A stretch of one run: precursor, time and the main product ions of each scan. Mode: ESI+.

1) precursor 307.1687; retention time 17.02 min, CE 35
tall (above 33% of base peak)	215.130	243.152
medium (8-33%)	262.110	265.972

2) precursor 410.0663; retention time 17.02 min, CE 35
tall (above 33% of base peak)	248.037	392.096
medium (8-33%)	230.937	273.079	275.082	341.798
short (below 8%)	159.016	274.131	364.365	374.175

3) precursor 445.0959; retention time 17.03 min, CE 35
tall (above 33% of base peak)	348.100	349.124	381.057
medium (8-33%)	219.122	220.176	314.894	316.087	380.076	428.972
short (below 8%)	252.102

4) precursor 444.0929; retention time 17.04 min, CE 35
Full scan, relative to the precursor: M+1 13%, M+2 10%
tall (above 33% of base peak)	348.083	380.032
medium (8-33%)	219.121	314.997
short (below 8%)	251.099

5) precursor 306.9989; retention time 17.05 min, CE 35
tall (above 33% of base peak)	215.117	243.176	265.909
medium (8-33%)	262.127
short (below 8%)	174.052	261.072

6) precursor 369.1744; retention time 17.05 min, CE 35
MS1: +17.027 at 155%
tall (above 33% of base peak)	323.167	324.991	327.127	328.311	346.179	351.144	353.079
medium (8-33%)	202.058	248.949	352.283

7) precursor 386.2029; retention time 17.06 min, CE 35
tall (above 33% of base peak)	294.925	349.967	352.900	354.945	367.895	370.830
medium (8-33%)	236.999	258.996	337.964	367.256

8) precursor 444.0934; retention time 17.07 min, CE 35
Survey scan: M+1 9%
tall (above 33% of base peak)	348.141	380.065
medium (8-33%)	219.122	251.112	314.934

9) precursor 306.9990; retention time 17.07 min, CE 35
tall (above 33% of base peak)	243.149	265.852
medium (8-33%)	215.216
short (below 8%)	261.042	262.161

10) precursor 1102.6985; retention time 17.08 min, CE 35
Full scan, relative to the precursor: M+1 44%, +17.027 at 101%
tall (above 33% of base peak)	648.357	665.271	666.284	1084.467
medium (8-33%)	485.338	486.325	607.222	647.265	892.494	1044.435

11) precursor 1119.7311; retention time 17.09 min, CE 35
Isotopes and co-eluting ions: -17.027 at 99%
tall (above 33% of base peak)	988.229	1095.962
medium (8-33%)	927.306	979.229	1075.446	1101.307

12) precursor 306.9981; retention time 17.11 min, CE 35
tall (above 33% of base peak)	243.162	265.879
medium (8-33%)	215.154
short (below 8%)	130.103	261.120	262.176	289.208	298.765

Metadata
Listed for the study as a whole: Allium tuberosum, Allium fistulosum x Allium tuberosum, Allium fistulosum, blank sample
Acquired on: LTQ-FT (Thermo Fisher Scientific)
Sample: organism: Allium fistulosum x Allium tuberosum; cultivar: Nakamidori; tissue: leaf
Dataset: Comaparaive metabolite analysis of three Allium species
